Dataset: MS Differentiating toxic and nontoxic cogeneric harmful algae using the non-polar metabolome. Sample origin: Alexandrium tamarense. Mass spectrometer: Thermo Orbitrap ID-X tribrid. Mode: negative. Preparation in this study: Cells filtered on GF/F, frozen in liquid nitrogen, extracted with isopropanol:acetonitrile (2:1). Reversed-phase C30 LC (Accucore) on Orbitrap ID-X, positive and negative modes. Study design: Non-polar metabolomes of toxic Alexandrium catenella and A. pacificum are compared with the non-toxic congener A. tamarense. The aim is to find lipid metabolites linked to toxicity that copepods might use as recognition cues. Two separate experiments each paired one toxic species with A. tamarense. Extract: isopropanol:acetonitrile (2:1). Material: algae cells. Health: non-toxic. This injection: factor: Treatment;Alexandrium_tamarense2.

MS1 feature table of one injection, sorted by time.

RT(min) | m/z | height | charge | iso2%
2.41 | 563.431 | 8.4e5 | - | -
2.41 | 577.447 | 8.2e5 | - | -
2.41 | 765.552 | 8.2e5 | 1 | -
2.41 | 739.537 | 8.2e5 | 1 | -
2.41 | 707.510 | 8.0e5 | - | -
2.41 | 591.463 | 7.9e5 | - | -
2.41 | 677.500 | 7.7e5 | - | -
2.41 | 627.484 | 7.6e5 | 1 | -
2.41 | 779.568 | 7.4e5 | 1 | -
2.41 | 795.563 | 7.2e5 | - | -
2.41 | 580.466 | 7.0e5 | - | -
2.41 | 530.353 | 6.7e5 | - | -
2.41 | 605.478 | 6.6e5 | - | -
2.41 | 493.427 | 6.4e5 | - | -
2.41 | 767.531 | 6.3e5 | - | -
2.41 | 613.468 | 6.2e5 | - | -
2.41 | 609.400 | 6.2e5 | - | -
2.41 | 173.436 | 6.0e5 | - | -
2.41 | 468.415 | 5.9e5 | - | -
2.41 | 683.546 | 5.9e5 | - | -
2.41 | 691.515 | 5.9e5 | - | -
2.41 | 769.547 | 5.8e5 | - | -
2.41 | 655.515 | 5.5e5 | - | -
2.41 | 1012.928 | 5.3e5 | - | -
2.41 | 767.441 | 5.3e5 | - | -
2.41 | 556.429 | 5.2e5 | - | -
2.41 | 749.557 | 5.2e5 | - | -
2.41 | 397.296 | 5.0e5 | - | -
2.41 | 749.521 | 4.7e5 | - | -
2.41 | 821.579 | 4.7e5 | - | -
2.41 | 341.269 | 4.5e5 | - | -
2.41 | 619.457 | 4.5e5 | - | -
2.41 | 571.457 | 4.3e5 | - | -
2.41 | 794.587 | 4.2e5 | - | -
2.41 | 755.568 | 4.2e5 | - | -
2.41 | 642.466 | 3.8e5 | - | -
2.41 | 849.609 | 3.6e5 | - | -
2.41 | 633.473 | 3.4e5 | - | -
2.41 | 867.620 | 3.4e5 | - | -
2.41 | 881.600 | 3.2e5 | - | -
2.41 | 927.493 | 3.2e5 | - | -
2.42 | 783.563 | 4.2e5 | - | -
2.42 | 741.552 | 4.2e5 | - | -
2.42 | 793.547 | 4.0e5 | - | -
2.42 | 797.579 | 3.8e5 | - | -
2.42 | 585.473 | 3.7e5 | - | -
2.42 | 863.436 | 3.7e5 | - | -
2.43 | 397.369 | 1.1e6 | - | -
2.43 | 590.369 | 1.1e6 | - | -
2.43 | 391.262 | 1.0e6 | - | -
2.43 | 501.315 | 9.3e5 | - | -
2.43 | 681.401 | 7.4e5 | 1 | -
2.43 | 781.547 | 7.0e5 | - | -
2.43 | 709.435 | 6.6e5 | 1 | -
2.43 | 855.490 | 6.6e5 | 1 | -
2.43 | 728.451 | 4.8e5 | - | -
2.43 | 713.521 | 4.0e5 | - | -
2.43 | 599.489 | 3.9e5 | - | -
2.43 | 839.589 | 3.5e5 | - | -
2.44 | 913.561 | 1.2e6 | - | -
2.44 | 899.585 | 1.1e6 | 1 | -
2.44 | 723.542 | 9.2e5 | - | -
2.44 | 641.499 | 8.4e5 | - | -
2.44 | 857.506 | 7.9e5 | 1 | -
2.44 | 325.275 | 7.4e5 | - | -
2.44 | 466.399 | 7.3e5 | - | -
2.44 | 159.975 | 6.8e5 | - | -
2.44 | 883.590 | 6.1e5 | - | -
2.44 | 529.368 | 6.0e5 | - | -
2.44 | 545.363 | 5.6e5 | - | -
2.44 | 1017.543 | 5.0e5 | 1 | -
2.44 | 692.552 | 4.6e5 | - | -
2.44 | 1005.543 | 4.5e5 | 1 | -
2.44 | 747.542 | 2.9e5 | - | -
2.45 | 434.305 | 1.2e6 | - | -
2.45 | 455.211 | 1.1e6 | - | -
2.45 | 959.566 | 1.1e6 | - | -
2.45 | 746.470 | 1.0e6 | 1 | -
2.45 | 444.333 | 7.6e5 | - | -
2.45 | 576.354 | 7.5e5 | - | -
2.45 | 867.559 | 7.1e5 | 1 | -
2.45 | 949.537 | 5.2e5 | 1 | -
2.45 | 925.476 | 5.0e5 | - | -
2.45 | 962.931 | 4.8e5 | - | -
2.45 | 545.399 | 4.6e5 | - | -
2.45 | 726.561 | 3.2e5 | - | -
2.46 | 591.365 | 6.5e5 | - | -
2.46 | 853.605 | 3.6e5 | - | -
2.47 | 895.544 | 2.5e5 | - | -
2.48 | 948.585 | 5.7e5 | 1 | -
2.48 | 952.543 | 4.3e5 | 2 | -
2.48 | 703.443 | 3.3e5 | - | -
2.48 | 825.548 | 3.1e5 | - | -
2.48 | 547.438 | 3.0e5 | - | -
2.48 | 441.204 | 2.7e5 | - | -
2.48 | 609.346 | 2.1e5 | - | -
2.49 | 841.580 | 1.3e6 | 1 | -
2.49 | 683.417 | 1.0e6 | 1 | -
2.49 | 932.590 | 4.4e5 | 1 | -
2.49 | 405.268 | 3.3e5 | - | -
2.49 | 848.553 | 3.3e5 | - | -
2.49 | 842.527 | 2.2e5 | - | -
2.50 | 808.477 | 1.2e6 | 1 | -
2.50 | 845.472 | 5.4e5 | 1 | -
2.50 | 596.424 | 5.1e5 | - | -
2.50 | 701.402 | 1.2e6 | 1 | -
2.50 | 631.396 | 6.9e5 | 1 | -
2.50 | 812.517 | 4.2e5 | - | -
2.50 | 897.570 | 3.9e5 | 1 | -
2.50 | 883.554 | 3.1e5 | - | -
2.50 | 832.559 | 2.9e5 | - | -
2.50 | 989.486 | 2.5e5 | - | -
2.51 | 765.435 | 1.3e6 | 1 | -
2.51 | 403.264 | 9.1e5 | - | -
2.51 | 525.254 | 8.2e5 | - | -
2.51 | 409.369 | 5.7e5 | - | -
2.51 | 311.259 | 4.1e5 | - | -
2.51 | 411.384 | 3.5e5 | - | -
2.51 | 1062.926 | 3.4e5 | - | -
2.51 | 744.454 | 3.4e5 | - | -
2.51 | 742.444 | 3.0e5 | - | -
2.51 | 661.435 | 2.9e5 | - | -
2.51 | 659.351 | 2.3e5 | - | -
2.51 | 849.557 | 2.3e5 | - | -
2.52 | 564.354 | 1.1e6 | 1 | -
2.52 | 527.339 | 8.9e5 | 1 | -
2.52 | 657.354 | 8.9e5 | - | -
2.52 | 517.310 | 7.9e5 | - | -
2.52 | 581.515 | 5.2e5 | - | -
2.52 | 636.492 | 4.4e5 | - | -
2.52 | 667.422 | 3.4e5 | 1 | -
2.52 | 667.388 | 2.8e5 | - | -
2.52 | 719.350 | 2.7e5 | - | -
2.52 | 865.543 | 2.6e5 | - | -
2.52 | 633.473 | 1.7e5 | - | -
2.53 | 735.451 | 8.9e5 | 1 | -
2.53 | 807.494 | 8.3e5 | 1 | -
2.53 | 546.345 | 4.7e5 | - | -
2.53 | 367.322 | 4.6e5 | - | -
2.53 | 881.636 | 3.8e5 | - | -
2.53 | 641.315 | 3.7e5 | - | -
2.53 | 736.545 | 2.6e5 | - | -
2.53 | 722.529 | 2.3e5 | - | -
2.53 | 791.604 | 1.9e5 | - | -
2.54 | 918.577 | 8.3e5 | - | -
2.54 | 805.478 | 7.4e5 | 1 | -
2.54 | 772.501 | 6.8e5 | 1 | -
2.54 | 761.467 | 5.6e5 | 1 | -
2.54 | 671.391 | 4.3e5 | - | -
2.54 | 953.550 | 4.2e5 | - | -
2.54 | 772.454 | 3.6e5 | - | -
2.54 | 951.553 | 3.4e5 | - | -
2.54 | 961.582 | 2.7e5 | - | -
2.54 | 341.269 | 2.7e5 | - | -
2.54 | 803.474 | 2.5e5 | - | -
2.54 | 599.370 | 2.5e5 | - | -
2.54 | 435.348 | 2.3e5 | - | -
2.54 | 678.539 | 2.2e5 | - | -
2.54 | 755.532 | 2.1e5 | - | -
2.54 | 713.521 | 1.8e5 | - | -
2.55 | 839.564 | 1.2e6 | 1 | -
2.55 | 523.474 | 7.5e5 | 1 | -
2.55 | 499.365 | 7.1e5 | - | -
2.55 | 1137.586 | 4.4e5 | 1 | -
2.55 | 855.595 | 3.5e5 | - | -
2.55 | 641.107 | 3.4e5 | - | -
2.55 | 655.442 | 3.1e5 | - | -
2.55 | 535.402 | 2.4e5 | - | -
2.55 | 697.435 | 2.1e5 | - | -
2.55 | 705.495 | 2.0e5 | - | -
2.55 | 892.579 | 2.0e5 | - | -
2.56 | 684.451 | 3.1e5 | - | -
2.56 | 707.474 | 2.0e5 | - | -
2.57 | 521.459 | 1.1e6 | 1 | -
2.57 | 685.433 | 7.2e5 | - | -
2.57 | 650.464 | 7.1e5 | - | -
2.57 | 949.517 | 4.6e5 | 1 | -
2.58 | 963.488 | 3.5e5 | - | -
2.58 | 1033.574 | 3.4e5 | 1 | -
2.58 | 609.400 | 3.2e5 | - | -
2.58 | 876.585 | 2.5e5 | - | -
2.58 | 783.436 | 2.4e5 | - | -
2.59 | 1041.504 | 5.8e5 | 1 | -
2.59 | 869.575 | 5.3e5 | 1 | -
2.59 | 1903.040 | 2.8e5 | - | -
2.60 | 613.385 | 2.5e5 | - | -
2.60 | 767.477 | 2.1e5 | - | -
2.61 | 529.366 | 4.3e5 | - | -
2.61 | 641.380 | 2.5e5 | - | -
2.61 | 713.521 | 2.2e5 | - | -
2.61 | 425.400 | 1.2e6 | 1 | -
2.61 | 611.525 | 7.4e5 | - | -
2.61 | 480.415 | 6.4e5 | - | -
2.61 | 421.369 | 4.5e5 | - | -
2.61 | 705.531 | 4.2e5 | - | -
2.61 | 629.380 | 3.8e5 | - | -
2.61 | 851.626 | 3.4e5 | - | -
2.61 | 807.636 | 2.8e5 | - | -
2.61 | 767.531 | 2.7e5 | - | -
2.61 | 369.337 | 2.6e5 | - | -
